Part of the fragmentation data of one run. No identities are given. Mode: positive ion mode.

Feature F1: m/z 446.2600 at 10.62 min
430.3832 534 / 428.3557 414 / 424.6845 690 / 411.2831 414 / 405.2518 741 / 404.2261 655 / 403.2822 517 / 389.2657 672 / 364.2800 690 / 350.1585 500 / 346.1304 448 / 322.2249 448 / 321.1988 448 / 309.2019 483 / 308.0664 1000 / 304.1723 896 / 302.6692 552 / 299.8146 414 / 285.2513 620 / 265.1014 414 / 225.1549 620 / 225.0575 396 / 219.0470 552 / 209.0940 879 / 186.1369 465 / 181.9866 396 / 149.1270 414 / 138.9457 414 / 112.1172 441 / 112.1112 431 / 73.0272 431.

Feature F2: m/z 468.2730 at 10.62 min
451.3015 291 / 436.2242 215 / 434.3022 190 / 432.3684 222 / 428.2849 215 / 416.3284 203 / 397.1782 165 / 387.1885 215 / 386.1829 1000 / 385.1791 494 / 345.1759 190 / 308.7763 177 / 282.2785 614 / 278.1380 310 / 277.2161 183 / 264.2606 209 / 258.0119 203 / 241.2149 260 / 236.1305 228 / 233.1188 165 / 214.1471 291 / 181.0852 190 / 161.0751 190 / 133.0884 732 / 133.0823 270 / 124.1145 215 / 112.1137 165 / 109.1007 196 / 95.0858 253 / 89.0605 279.

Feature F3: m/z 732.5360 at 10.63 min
716.5459 286 / 716.5143 385 / 715.5269 599 / 685.7756 206 / 682.4420 119 / 671.4998 135 / 667.9951 119 / 643.3793 119 / 579.0952 119 / 557.4567 159 / 522.7458 242 / 496.3055 111 / 485.2986 202 / 455.4395 183 / 441.2766 187 / 434.3499 115 / 353.2133 111 / 309.1965 183 / 301.2820 254 / 301.2715 225 / 277.2130 294 / 257.2478 813 / 177.1114 817 / 169.1929 187 / 133.0854 1000 / 117.0989 206 / 89.0635 235 / 89.0575 443.

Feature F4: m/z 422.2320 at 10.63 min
417.3505 28 / 405.2566 104 / 404.2523 462 / 381.2325 34 / 381.2085 31 / 376.2495 44 / 375.3010 113 / 369.9341 32 / 341.1926 28 / 341.1716 28 / 340.3555 32 / 340.2816 28 / 338.2735 30 / 335.2530 26 / 324.3021 109 / 324.2836 62 / 323.2816 246 / 322.2744 1000 / 296.2984 56 / 294.2838 110 / 249.1669 50 / 237.1299 35 / 224.1749 43 / 182.1193 28 / 180.9996 31 / 179.9965 452 / 171.1143 26 / 116.0322 71 / 109.1074 50 / 101.0425 31 / 100.0449 210 / 98.0248 283 / 97.1015 42 / 83.0874 31 / 71.0934 27 / 69.0704 34.

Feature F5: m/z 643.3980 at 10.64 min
628.9169 615 / 626.4339 628 / 565.2532 1000 / 518.4377 718 / 117.0914 769.

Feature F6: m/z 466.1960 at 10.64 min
425.2202 48 / 417.7416 62 / 402.2597 85 / 386.2278 31 / 385.2545 173 / 385.2324 29 / 385.2000 92 / 385.1784 630 / 384.2500 1000 / 368.3100 29 / 350.3108 57 / 349.2495 42 / 341.2670 86 / 340.2645 52 / 334.1935 67 / 312.2994 34 / 285.2497 38 / 279.2346 30 / 273.0870 28 / 271.1376 28 / 261.1783 29 / 248.7657 31 / 232.1557 28 / 224.9459 424 / 201.1711 29 / 185.0861 28 / 169.0525 41 / 161.1348 63 / 144.0804 34 / 133.1018 44 / 116.0558 36 / 114.0578 44 / 112.1147 54 / 107.0913 34 / 81.0520 30 / 69.0700 31.

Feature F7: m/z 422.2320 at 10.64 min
405.2526 349 / 404.2470 863 / 387.2877 46 / 381.2610 40 / 375.3200 165 / 375.2943 42 / 348.2592 45 / 341.1589 58 / 340.3652 40 / 340.2935 110 / 325.3001 47 / 324.3001 157 / 324.2856 143 / 323.2810 85 / 323.2692 104 / 322.2825 719 / 322.2689 1000 / 312.3005 47 / 294.2784 167 / 250.0801 42 / 210.1418 45 / 206.1554 54 / 182.1978 40 / 180.0056 228 / 179.9986 216 / 179.9900 67 / 157.0355 54 / 134.0186 36 / 116.0333 99 / 112.0462 75 / 112.0374 37 / 100.0359 108 / 98.9900 53 / 98.0247 285 / 85.1000 38 / 71.0838 44.

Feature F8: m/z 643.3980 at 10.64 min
575.2809 747 / 495.3066 631 / 488.3102 1000.

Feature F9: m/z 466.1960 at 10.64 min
449.5035 55 / 449.2759 67 / 425.2153 53 / 407.3221 41 / 385.2766 45 / 385.2577 156 / 385.2414 194 / 385.1949 176 / 385.1781 719 / 384.2493 1000 / 384.1553 80 / 360.3011 55 / 344.2361 86 / 343.6635 48 / 341.3709 41 / 341.2713 81 / 340.2493 95 / 299.1836 62 / 297.1693 53 / 271.1038 84 / 266.1184 44 / 224.9541 191 / 224.9425 641 / 221.1338 104 / 183.0718 62 / 158.9913 52 / 155.0994 40 / 151.0966 41 / 114.0582 49 / 89.0636 58.

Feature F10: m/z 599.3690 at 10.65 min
587.8199 461 / 565.3765 618 / 563.3572 517 / 559.2734 918 / 556.1231 416 / 553.2751 416 / 478.2361 461 / 478.1809 416 / 478.1590 629 / 412.7640 438 / 352.2163 798 / 309.1071 494 / 270.2481 843 / 187.1138 506 / 175.1271 438 / 117.0923 1000.

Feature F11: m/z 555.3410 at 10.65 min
538.2184 323 / 537.3350 709 / 519.3623 472 / 488.2076 756 / 477.2277 276 / 476.3441 370 / 450.1883 409 / 442.4681 425 / 371.2227 409 / 367.0942 307 / 349.2352 291 / 338.1786 299 / 315.1792 378 / 295.1703 323 / 277.2128 1000 / 252.1432 785 / 221.1530 299 / 195.1339 362 / 183.0676 457 / 179.1120 283.

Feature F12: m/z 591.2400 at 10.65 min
439.1278 1000 / 371.2525 824.

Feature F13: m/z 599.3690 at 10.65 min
580.3456 416 / 578.8452 487 / 541.1379 496 / 478.2042 380 / 478.1828 885 / 367.2161 460 / 352.2157 496 / 317.1617 372 / 309.1417 522 / 227.2386 673 / 133.0884 1000.

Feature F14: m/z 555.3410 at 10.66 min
493.2900 746 / 488.2243 776 / 438.7849 379 / 408.7573 1000 / 399.7317 398 / 371.2342 417 / 356.1948 446 / 339.1264 398 / 283.1903 514 / 255.1653 748 / 252.1393 359 / 239.1492 495 / 205.1268 369 / 133.1001 437 / 133.0881 748 / 97.1117 379 / 89.0610 437 / 80.9536 446.

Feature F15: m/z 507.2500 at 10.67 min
467.3011 41 / 467.2266 117 / 466.3275 42 / 466.2229 1000 / 465.4043 21 / 426.1523 35 / 384.2621 27 / 384.2465 93 / 379.1570 23 / 309.1602 23 / 233.0793 38 / 224.9482 27 / 175.1302 22 / 115.0835 20.

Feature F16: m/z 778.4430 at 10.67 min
778.4313 41 / 763.4385 39 / 762.4344 302 / 761.4248 547 / 761.3003 28 / 760.4998 33 / 706.3891 28 / 705.3960 56 / 705.3575 80 / 692.7454 33 / 599.3784 31 / 555.3710 29 / 553.3653 112 / 506.2508 28 / 470.2583 133 / 469.2827 84 / 469.2506 689 / 452.2426 39 / 451.2483 555 / 413.1996 100 / 413.1225 31 / 399.2427 29 / 395.1745 63 / 294.1964 65 / 294.1773 141 / 293.1953 196 / 293.1751 1000 / 268.2411 37 / 238.1183 33 / 237.1181 249 / 237.1068 211 / 209.1131 33 / 186.1266 41 / 181.0568 33 / 168.1203 73.

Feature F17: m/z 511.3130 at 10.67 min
501.6868 255 / 496.1266 298 / 493.3608 255 / 489.3184 372 / 472.2885 319 / 471.2565 277 / 471.2351 351 / 470.3590 330 / 468.3465 404 / 466.2555 362 / 461.2870 341 / 433.3809 266 / 430.3509 330 / 420.2602 277 / 389.2700 628 / 387.1862 266 / 377.2460 522 / 367.1841 277 / 357.3341 1000 / 357.1052 351 / 337.2045 543 / 327.1882 273 / 301.2646 309 / 301.2151 436 / 281.1616 287 / 270.1624 319 / 261.0817 351 / 219.1098 770 / 219.0997 905 / 94.0735 309 / 89.0671 394 / 81.0701 266.

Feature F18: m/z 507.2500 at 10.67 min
494.9659 25 / 489.3019 23 / 489.2571 30 / 485.2962 54 / 469.3305 34 / 467.2266 320 / 466.2830 24 / 466.2227 1000 / 406.3076 23 / 384.2476 62 / 384.1238 23 / 368.2531 27 / 312.9310 22 / 278.2447 25 / 136.0854 22 / 117.0929 46.

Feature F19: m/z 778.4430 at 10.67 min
778.4373 100 / 762.4622 177 / 762.4227 323 / 761.4285 801 / 723.7902 92 / 723.0058 83 / 706.3605 56 / 705.3515 61 / 696.9594 100 / 690.3550 124 / 667.5060 59 / 629.6981 61 / 628.3310 48 / 557.3953 59 / 524.3087 48 / 519.2987 58 / 470.2592 115 / 470.2475 44 / 469.2783 83 / 469.2541 465 / 451.2478 156 / 425.2272 63 / 418.2354 161 / 413.1880 63 / 385.1282 53 / 361.1876 44 / 345.2453 49 / 294.1923 306 / 293.1751 1000 / 265.1898 194 / 241.2065 66 / 238.1283 93 / 237.1189 244 / 237.1107 175 / 237.0988 73 / 156.0467 44.

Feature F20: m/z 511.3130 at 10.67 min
467.3229 480 / 467.2750 562 / 430.1727 589 / 394.1820 616 / 385.1974 1000 / 371.1150 452 / 301.1729 520 / 232.1107 452 / 216.9575 507 / 203.1367 507 / 147.0912 493 / 133.0838 534 / 87.0493 534 / 71.0919 452.

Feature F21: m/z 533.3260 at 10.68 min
515.2744 325 / 491.2643 285 / 488.2136 385 / 478.2359 309 / 466.9131 382 / 454.6942 276 / 450.8195 407 / 430.3499 342 / 422.7790 358 / 388.7202 1000 / 319.1968 350 / 207.1133 301 / 196.9808 325 / 163.1353 309 / 136.0684 285 / 59.0488 374.

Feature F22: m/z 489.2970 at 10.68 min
483.7141 728 / 471.2886 860 / 454.3421 542 / 451.6753 529 / 449.2748 609 / 448.2263 1000 / 429.9296 371 / 407.2172 384 / 407.1866 397 / 400.8804 595 / 393.2461 384 / 389.2712 397 / 373.2987 542 / 363.2354 913 / 349.0897 410 / 342.1356 384 / 319.7207 397 / 283.1732 490 / 242.1342 371 / 211.1312 357 / 211.1169 371 / 209.0784 371 / 178.1676 582 / 178.1014 516 / 177.1152 503 / 163.0763 424 / 151.0444 371 / 145.1064 503 / 117.0864 437 / 116.0544 410 / 100.1136 913.

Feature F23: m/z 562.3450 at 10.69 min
559.1085 421 / 544.4017 526 / 544.3318 434 / 504.1787 829 / 498.3333 816 / 481.1810 526 / 480.2008 421 / 480.1760 868 / 439.8139 684 / 420.6830 539 / 403.7571 1000 / 399.1327 737 / 383.2736 395 / 368.2381 711 / 355.2009 526 / 312.1128 776 / 311.1842 448 / 307.1857 500 / 297.2279 434 / 283.1425 368 / 242.0877 619 / 239.1896 368 / 185.1451 553 / 170.1195 684 / 109.1075 632.

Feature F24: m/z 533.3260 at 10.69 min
492.3124 525 / 488.2317 775 / 430.7902 438 / 408.7511 1000 / 353.1649 800 / 192.1450 425 / 167.1307 663 / 166.0883 550.

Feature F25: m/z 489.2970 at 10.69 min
471.3196 379 / 449.2674 552 / 415.3145 324 / 408.1487 448 / 390.0672 638 / 389.4076 724 / 386.1585 572 / 378.8831 390 / 361.1787 762 / 336.1605 1000 / 231.1194 352 / 218.1251 314 / 196.0898 352 / 179.1094 286 / 165.0939 371 / 157.1229 362 / 151.0429 295 / 139.1005 343 / 133.1097 362 / 100.1155 285 / 100.1088 344.

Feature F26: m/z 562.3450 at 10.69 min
555.0964 241 / 552.3739 206 / 549.3082 277 / 531.8569 489 / 522.7046 255 / 521.3130 213 / 521.2958 206 / 521.2417 262 / 518.1737 213 / 499.3809 234 / 495.2676 227 / 490.2263 227 / 463.2418 191 / 456.9955 340 / 441.1660 1000 / 424.7813 347 / 380.2199 220 / 376.2396 291 / 368.1962 227 / 312.1047 227 / 302.8170 199 / 249.1655 199 / 242.0948 269 / 221.1291 284 / 188.0023 227 / 166.0879 255.

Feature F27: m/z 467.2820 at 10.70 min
450.4521 71 / 427.1964 76 / 426.2955 46 / 388.2280 61 / 386.1954 101 / 386.1795 139 / 385.8586 47 / 385.1767 1000 / 328.2696 59 / 283.1794 113 / 177.1203 55 / 175.0887 58 / 133.0876 247 / 117.0921 61 / 89.0600 301 / 85.0995 50 / 71.0830 61.

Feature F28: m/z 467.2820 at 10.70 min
427.2952 44 / 386.1954 40 / 386.1797 51 / 385.2664 39 / 385.2484 44 / 385.1826 1000 / 354.1863 46 / 177.1094 66 / 89.0612 244 / 87.0397 42.

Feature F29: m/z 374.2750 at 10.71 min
365.1930 634 / 359.1599 366 / 334.2596 310 / 334.1992 268 / 333.2226 535 / 333.2089 282 / 331.2497 254 / 329.2172 268 / 311.2946 507 / 300.1626 1000 / 292.0896 845 / 276.1248 958 / 266.1722 282 / 265.1302 310 / 261.1582 690 / 254.7406 254 / 249.1025 423 / 246.1569 352 / 222.1206 282 / 216.0419 254 / 215.1191 338 / 211.0900 338 / 205.0719 254 / 205.0243 493 / 202.1176 254 / 184.0737 380 / 178.0899 592 / 171.0460 296 / 166.0934 958 / 163.1170 423 / 160.1137 254 / 149.0233 268 / 147.1188 296 / 145.1032 380 / 107.0864 254.

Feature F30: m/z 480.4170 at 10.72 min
463.4680 122 / 441.2702 86 / 437.2950 98 / 436.2969 190 / 422.2936 187 / 420.3765 80 / 410.8484 122 / 399.1985 139 / 398.3827 173 / 398.3625 658 / 364.2939 104 / 357.8273 217 / 342.7914 175 / 318.1709 189 / 302.1827 190 / 272.1987 95 / 245.2342 83 / 236.2452 83 / 215.0772 83 / 210.1469 184 / 206.1987 184 / 164.0717 83 / 156.0570 225 / 149.0313 89 / 146.0839 448 / 128.0720 1000 / 115.0907 89 / 113.1169 83 / 112.1091 252 / 111.0589 113 / 111.0468 134 / 110.0694 118 / 110.0613 355 / 102.9726 160 / 82.0647 128.

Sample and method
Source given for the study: cover crops
Preparation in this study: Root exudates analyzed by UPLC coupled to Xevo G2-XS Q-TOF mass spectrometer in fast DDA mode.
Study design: Root exudates of about 19 cover crop species were profiled by untapped LC-MS/MS in data-dependent acquisition mode. Each species has about three replicates, alongside pooled QC and blank samples. The design supports comparing exudate profiles between species.
Material: root exudate
Study: CoverCrop RootExudates LCMS/MS DDA
Repository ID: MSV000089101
